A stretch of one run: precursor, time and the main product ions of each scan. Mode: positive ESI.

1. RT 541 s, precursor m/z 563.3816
   ProductMz        Abund
    563.3766          100
    561.3723           26
    561.4279           19
    295.1886           18
    273.1660           17
    455.2770           17
    560.5076           17
    361.1210           16
    560.5736           16
    503.5649           16
    474.3756           15
    205.1902           15
    485.3845           14
    531.9948           13
    158.9621           12
    432.2980           12
    363.3484           12
    369.7156           12
    487.3245           11
    561.3231           11
    560.4605           11
    162.0459            9
    287.1096            9
    561.5872            9
    361.2723            8
    447.2607            8
    173.0947            8
    507.8079            8

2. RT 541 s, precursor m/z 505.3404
   ProductMz        Abund
    505.3329          100
    205.1931           23
    342.2660           23
    437.2281           19
    142.0524           19
    184.0810           19
    385.1819           19
    503.3276           19
    466.3211           18
    267.1241           17
    240.1402           16
    488.3488           16
    489.4534           16
    197.1033           16
    104.0611           15
    284.2367           15
    488.4324           15
    171.1468           15
    350.1576           15
    502.3910           15
    336.2393           14
    382.1878           14
    141.0508           14
    365.3010           14
    481.3369           14
    281.9395           13
    467.3274           13
    129.9849           13

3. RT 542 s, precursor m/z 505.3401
   ProductMz        Abund
    129.9781          100
    268.1985           95
    295.2159           74
    503.3154           74
    503.8194           74
    315.1962           65
    220.1119           63
    421.2173           63
    279.1525           61
    119.0885           60
    266.0841           60
    301.1064           53
    502.3686           53
    503.5202           53
    210.1261           47
    475.3687           46
    273.1660           39
    456.4838            9

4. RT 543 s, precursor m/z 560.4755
   ProductMz        Abund
    431.2311          100
    148.0787           88
    197.9314           86
    472.2843           86
    283.2377           78
    499.8293           76
    122.0982           72
    519.7767           72
    117.0923           69
    432.9191           69
    202.9753           67
    517.1708           66
    143.0101           62
    443.2166           60
    557.5055           59
    558.4270           59
    443.3130           55
    558.4646           55
    243.0699           52
    350.2918           50
    514.3548           50
    515.3077           50
    496.2182           40
    557.4211           40
    387.2355           38
    462.4012           36
    512.2444           36
    429.8806           33

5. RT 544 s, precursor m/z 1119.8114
   ProductMz        Abund
    537.3936          100
    538.3974           41
    539.3951           13
    401.9322            8
    265.9618            8
    129.9872            8
    226.9440            6
    362.9231            6
    570.3802            6
    578.3748            6
    642.0118            6
    884.5345            6
    197.9706            5
    200.7809            5
    561.3987            5
    333.9840            5
    540.3934            5
    678.3426            5
    247.0486            5
    316.0343            5
    476.7325            5
    107.9649            5
    416.2935            5
    181.8654            4
    226.9680            4
    560.3429            4
    533.7086            4
    537.5918            4

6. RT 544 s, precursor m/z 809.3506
   ProductMz        Abund
    537.3942          100
    226.9519           65
    158.9624           63
    807.5246           35
    539.3990           34
    227.9613           32
    538.3943           31
    350.7087           28
    455.2979           28
    197.9703           27
    663.4229           26
    485.6559           26
    129.9825           25
    728.4760           25
    215.0797           24
    331.1236           23
    645.1011           23
    226.8838           23
    227.9403           23
    385.8185           22
    743.1555           21
    183.0131           20
    738.5020           20
    399.2330           20
    751.7256           20
     90.9783           19
    148.1148           19
    291.1127           19

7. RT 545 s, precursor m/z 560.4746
   ProductMz        Abund
    312.7942          100
    557.5471           98
    143.0194           96
    413.2245           83
    435.8513           83
    328.2902           81
    435.1992           79
    461.2757           79
    501.7394           75
    311.8375           67
    285.2238           65
    460.2461           65
     99.0451           62
    227.0337           60
    521.3927           58
    463.0257           56
    482.0222           54
    558.2241           54
    476.2324           50
    288.7845           44
    414.9094           42
    505.3213           42
    405.3046           40
    478.3673           37
    363.1736           29
    556.2414           29

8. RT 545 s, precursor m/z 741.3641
   ProductMz        Abund
    158.9638          100
    737.5081           59
    537.3940           54
    226.9468           43
    538.3857           43
    525.3541           41
    739.5052           39
    722.1349           34
    175.1299           32
    537.4481           32
    701.4475           32
    506.2702           32
    133.0892           31
    571.8636           31
    709.4616           31
    232.9648           29
     90.9726           29
    446.4189           27
    159.9648           27
    737.4531           27
    739.0159           27
     91.9625           26
    137.1191           26
    117.0943           24
    313.1674           24
    197.9619           23
    360.1795           23
    423.2742           23

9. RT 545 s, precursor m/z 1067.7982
   ProductMz        Abund
    553.3705          100
    537.3870           35
    554.3723           35
    555.3614           33
    982.1910           21
    311.3070           20
    226.9518           19
    447.2688           19
    201.0120           18
    313.1685           18
    221.0932           17
    231.1548           17
    265.9605           17
    297.9132           17
    502.3504           17
     91.0923           16
    363.6820           16
    583.9109           16
    552.2118           16
    553.0681           16
    171.0764           15
    504.3240           15
    552.3989           15
    314.1862           15
    552.8481           15
    359.0472           15
    503.3501           14
    549.3251           14

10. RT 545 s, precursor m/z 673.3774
   ProductMz        Abund
    537.3906          100
    538.3960           49
    539.3854           32
    671.4115           28
    535.8436           19
    414.7513           17
    157.0730           17
    594.3553           17
    669.7486           17
    240.2695           16
    417.7399           15
    595.3601           15
    633.5116           15
    343.1536           14
    438.3813           14
    591.8541           14
    438.7273           14
    343.6737           14
    259.0277           13
    540.4191           13
    670.4190           13
    149.9688           13
    603.4343           13
    653.5861           13
    518.3613           13
    539.4386           13
    224.0059           12
    473.3007           12

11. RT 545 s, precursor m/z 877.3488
   ProductMz        Abund
    158.9634          100
    226.9465           90
    537.3860           36
    401.9479           35
    294.8841           31
    303.1647           31
    133.0777           29
    361.2011           29
     56.0632           28
    265.9638           28
    351.2121           28
    874.6395           28
    362.1615           25
    365.1360           25
    368.2433           25
    295.0926           25
    150.0565           24
    219.1413           24
    364.2364           24
    296.1569           24
    618.9088           24
    723.4191           24
     64.9724           23
    469.9294           23
    184.9054           23
    874.0636           23
    439.2193           22
    690.9759           22

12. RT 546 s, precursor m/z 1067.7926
   ProductMz        Abund
    553.3692          100
    313.1824           70
    555.3829           45
    554.3885           41
    537.3929           38
    525.0985           23
    570.8359           23
    322.8209           22
    538.3996           22
    265.9637           21
    454.7755           20
    158.9544           20
    355.0681           19
    481.1355           19
    593.8021           18
    356.0664           18
    557.4483           18
    508.9651           17
    286.8091           17
    372.0878           17
    556.3942           17
    148.9371           16
    255.9425           16
    264.1944           16
    295.2191           15
    313.2131           15
    552.4175           15
    323.8695           15

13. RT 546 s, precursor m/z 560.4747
   ProductMz        Abund
    487.3328          100
    165.9248           98
    330.2259           98
    305.0423           90
    280.2707           86
    349.1449           86
    351.7083           69
    329.1526           67
    390.2369           67
    371.2245           61
    411.3332           61
    543.2960           61
    386.2251           55
    371.2514           49
    558.4403           47
    283.2005           43
    350.8466           43
    267.0555           41
    475.3292           41
    517.3375           35
    484.2883           24
    232.9526           18
    447.3023           18

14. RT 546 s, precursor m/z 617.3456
   ProductMz        Abund
    240.9580          100
    577.3345           58
    242.9539           39
    409.1457           32
    579.3263           18
    578.3318           16
    168.9390           16
    170.9388           16
    411.1461           14
    241.9612           11
    329.1075           10
    186.9491           10
    224.9490           10
    222.9494            9
    410.1483            8
    218.9793            8
    412.1486            7
    164.9357            6
    230.9977            6
    216.9805            6
    198.9460            6
    231.2515            6
    495.3179            6
    188.9626            6
    224.9881            5
    195.1353            5
    204.9790            5
    261.0175            5

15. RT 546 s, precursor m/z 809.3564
   ProductMz        Abund
    226.9533          100
    538.3879           65
    537.3820           50
    264.1685           47
    177.1109           46
    353.2029           44
    158.9633           42
    554.3558           39
    708.4598           39
     99.0827           38
    167.0805           38
    349.2602           38
    509.3109           38
    612.4194           38
    422.8770           35
     69.9860           32
    425.8413           32
    779.5023           31
    226.1019           30
    539.4136           30
    151.8293           29
    420.2290           29
    185.8891           28
    255.1662           28
    293.1411           28
    252.8759           28
    351.7307           28
    579.3364           28

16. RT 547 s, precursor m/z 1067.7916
   ProductMz        Abund
    553.3829          100
    313.1775           55
    554.3849           28
    555.3722           22
    537.3978           16
    288.9201           13
   1034.2500           11
    383.1535           11
    702.4344           11
    315.1786           11
    551.4083           11
    359.0363           10
    203.1342           10
    271.7305           10
    556.3881            9
    255.9238            9
    460.0887            9
    530.2061            9
    780.8265            9
   1065.0657            9
    216.9140            8
    356.0515            8
    551.8758            8
    306.8983            8
    335.2510            8
    553.4616            8
    314.2112            8
    350.9515            8

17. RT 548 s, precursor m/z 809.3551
   ProductMz        Abund
    158.9655          100
    537.3950           80
    294.1057           34
    230.9826           30
    140.1116           28
    226.9556           28
    206.9961           27
    173.1131           26
    218.2615           26
    619.8903           26
    538.3102           25
    537.4303           25
    560.1827           25
    162.9848           24
    275.1236           23
    737.4896           23
     90.9765           23
    356.0745           23
    385.2367           23
    416.2691           23
    543.3804           23
    695.3837           23
    184.8853           22
    216.0589           22
    509.9767           22
    303.1304           22
    404.1639           21
    469.3433           21

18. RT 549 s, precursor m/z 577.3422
   ProductMz        Abund
    240.9589          100
    242.9590           29
    411.1448           28
    409.1446           25
    168.9389           22
    577.3337           21
    241.9590           15
    186.9469           15
    196.9470           13
    243.9567           13
    222.9467           11
    178.9276           10
    242.9924            9
    278.9167            8
    574.4392            8
    574.5378            8
    377.1697            8
    304.2994            7
    162.9645            7
    187.9510            7
    330.1433            7
    380.6721            7
    140.9445            7
    410.1608            7
    403.2923            7
    147.0995            6
    214.1208            6
    295.2025            6

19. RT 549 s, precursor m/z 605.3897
   ProductMz        Abund
    537.3926          100
    538.3979           66
    346.8584           18
    278.9898           17
    601.9841           16
    603.4597           16
    295.0555           16
    347.2181           15
    605.3832           15
    162.9340           15
    110.9781           14
    254.9632           14
    279.1760           14
    481.9312           14
    219.0032           13
    223.1254           13
    539.8834           13
    178.9436           12
    536.7432           12
    537.2783           12
    602.5555           12
    182.9461           12
    162.9061           12
    220.9930           12
    486.8724           12
    252.9713           11
    437.3617           11
    602.3846           11

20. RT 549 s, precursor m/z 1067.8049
   ProductMz        Abund
    553.3876          100
    554.3836           42
    313.1808           34
    537.4037           22
    263.1959            9
    314.1879            8
    315.1795            8
    538.3768            6
    552.8630            6
    555.3921            6
   1065.6832            6
    462.9965            5
    551.8526            5
    724.8717            5
    143.0149            5
    266.7015            5
    165.1850            5
    382.2192            5
    404.8286            5
    117.9057            5
    538.4070            4
    290.8722            4
    553.2094            4
    537.1030            4
    539.3863            4
    854.9176            4
    468.7185            4
    316.2008            4

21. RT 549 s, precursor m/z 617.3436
   ProductMz        Abund
    240.9582          100
    409.1494           83
    577.3373           64
    242.9573           48
    219.0022           25
    411.1452           24
    220.9910           20
    241.9613           17
    168.9381           17
    330.1180           16
    186.9502           15
    164.9266           15
    162.9338           14
    580.3161           14
    578.3438           14
    216.9779           13
    238.8744           13
    218.9785           13
     70.9451           12
    329.1114           12
    116.9524           12
    333.1227           12
    405.1370           12
    214.9720           12
    332.1317           11
    152.9574           11
    410.1627           11
    188.9411           11

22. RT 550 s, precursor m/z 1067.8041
   ProductMz        Abund
    553.3860          100
    313.1823           82
    554.3902           42
    555.3871           23
    537.3923           16
    314.1850           10
    315.1801            7
    263.1973            6
    553.1956            5
    236.7811            5
    142.8174            4
    552.9403            4

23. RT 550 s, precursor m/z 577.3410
   ProductMz        Abund
    240.9566          100
    168.9387           56
    242.9577           47
    188.9555           28
    238.9021           27
    170.9347           25
    409.1418           25
    224.9475           24
    257.1992           23
    101.0040           22
    240.8997           22
    391.2253           22
     98.9146           22
    363.2236           22
    135.1640           21
    243.9615           20
    222.9469           19
    410.1547           19
    158.9677           19
    186.9503           19
    241.9625           18
    178.9197           17
    249.0896           17
    512.5963           17
    243.0174           17
    194.9995           16
    227.0311           16
    249.7276           16

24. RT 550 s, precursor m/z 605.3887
   ProductMz        Abund
    537.3958          100
    538.4024           59
    441.2456           35
    586.9798           35
    527.4146           34
    316.2186           31
    468.7144           28
    234.9555           27
    439.1284           27
    129.9919           26
    575.8077           25
    579.3521           25
    602.4825           25
    385.8623           24
    264.8068           22
    538.0723           22
    141.8605           21
    540.3903           21
    180.9407           21
    207.9825           20
    544.6342           19
    216.8350           19
    353.7575           19
    491.8567           18
    539.3995           18
    492.0421           16
    567.3663           16
    542.1334           15

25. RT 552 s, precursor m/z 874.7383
   ProductMz        Abund
    537.3917          100
    538.4049           51
    848.4927           30
    539.3936           28
    866.6072           26
    360.3044           24
    306.7483           24
    214.7939           22
    338.8098           22
    316.2253           21
    261.0499           21
    158.9671           20
    526.2901           20
    550.4644           20
    662.6444           20
    184.9191           20
    226.9499           20
    340.1813           20
    426.7828           19
    390.7998           18
    288.9234           18
    569.3727           18
    607.5438           18
    361.1285           17
    475.8115           17
    521.8386           17
    523.6862           17
    619.3104           17

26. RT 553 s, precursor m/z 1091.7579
   ProductMz        Abund
    577.3417          100
    577.3206           62
    409.1400           60
    579.3333           45
    578.3304           43
    580.3314           33
    402.8044           32
    537.3961           29
    170.9411           27
    241.1219           25
    240.9648           24
    265.9704           24
    390.7840           24
    573.7503           24
    467.2541           23
    485.6650           23
    579.2507           23
    711.5204           23
    607.4064           22
    581.3124           21
    478.7465           20
    688.6084           20
    531.6733           20
    779.8198           20
    158.9646           19
    702.4288           18
    579.4041           17
    582.5167           17

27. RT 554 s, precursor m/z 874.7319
   ProductMz        Abund
    537.3935          100
    538.3904           26
    538.4502           12
    732.9958           12
    338.8757           12
    313.1888           11
    531.8752           10
    537.5269           10
     76.8727           10
    647.8444            9
    285.2711            9
    369.1914            9
    807.5180            9
    359.1719            9
    521.7476            9
    571.3548            9
    143.9230            8
    438.8318            8
    537.9053            8
    569.3774            8
     81.9608            8
    240.9581            8
    539.3953            8
    213.9924            8
    355.2335            8
    537.3101            8
    570.9077            8
    719.6238            8

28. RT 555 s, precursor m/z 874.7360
   ProductMz        Abund
    537.3981          100
    538.3967           42
    346.1284           25
    403.1443           21
    117.0901           18
    320.8611           18
    539.3981           17
    379.9073           17
    284.9385           16
    497.8067           16
    541.3455           15
    353.8583           15
    361.2724           15
    362.1657           15
    649.5885           15
    515.7370           14
    537.1535           14
    542.1052           14
    448.0399           14
    544.8056           13
    538.5382           13
    577.3079           13
    369.2031           12
    872.3766           12
    201.8653           12
    581.1831           12
    536.2083           11
    662.7062           11

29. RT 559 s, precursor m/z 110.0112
   ProductMz        Abund
     98.9602          100
     50.3031           59

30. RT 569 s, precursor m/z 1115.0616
   ProductMz        Abund
    194.0338          100
    196.0346           51
    197.0345           30
    205.0273           16
    192.0033           15
    949.6172           15
   1012.9858           15
    195.0314           13
    903.9709           13
    186.8236           12
    336.2897           12
    176.0211           11
    204.0140           10
    903.3487            8
    217.0102            8

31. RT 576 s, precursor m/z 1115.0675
   ProductMz        Abund
    194.0354          100
    717.9641           21
    195.0369           16
    164.9675           14
    174.0124           14
    192.0244           14
    769.0688           14
    197.0362           13
    771.1179           13
    570.2515           12
    799.4952           12
    647.4187           11
    178.0233           11
    196.0323           11
    107.9627           10
    277.8039           10
    966.9377           10
    841.3590            9
    960.6229            9
    794.5168            9
    176.0003            8
    922.0258            8
    879.5862            7
    964.4575            6
   1024.9506            5

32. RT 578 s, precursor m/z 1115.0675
   ProductMz        Abund
    194.0345          100
    196.0340           26
    192.0162           20
    195.0352           18
    132.8643           18
    204.0342           16
    176.0293           16
    116.0350           16
    681.6897           15
    107.9668           15
    191.0561           14
    878.4060           13
    833.9569           13
    137.0003           12
    744.0947           11
    909.9843           11
    833.4971           11
    906.5233           11
    948.6498           11
   1015.0535           11
    829.0040           10
    610.6923           10
    894.5480            9
    963.7715            9
    197.9536            8
    307.0027            8
    875.9067            8
    797.3749            8

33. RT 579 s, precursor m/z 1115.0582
   ProductMz        Abund
    194.0338          100
    196.0316           53
    669.5170           26
    873.7167           21
    178.0207           20
    190.0039           20
    195.0493           20
    176.0296           19
    832.7560           19
    193.0171           18
    690.7722           17
    206.0320           17
    902.0643           16
    549.5167           16
    763.7462           16
     89.9920           15
   1052.8624           14
    833.6005           13
    149.8665           13
    500.6836           12
    816.0010           12
    826.3986           12
    978.6329           12
     52.9657           12
    192.0064           11
    779.6195           11
    943.9354           11
    215.1615            9

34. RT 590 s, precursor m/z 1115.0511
   ProductMz        Abund
    196.0353          100
    194.0311           82
    195.0304           39
    520.7253           28
     64.0612           22
    933.5448           22
    340.0602           20
    205.9750           18
    199.0530           18
    176.0215           16
    789.9628           13
    746.8013           13
    769.1851           11
    834.4919           11
    386.9535           10
    922.0263           10

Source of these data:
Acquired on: maXis
Dose: 10 µM
Run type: standard
Extract: methanol
Study: NIH Pharmacologically Active Library
MassIVE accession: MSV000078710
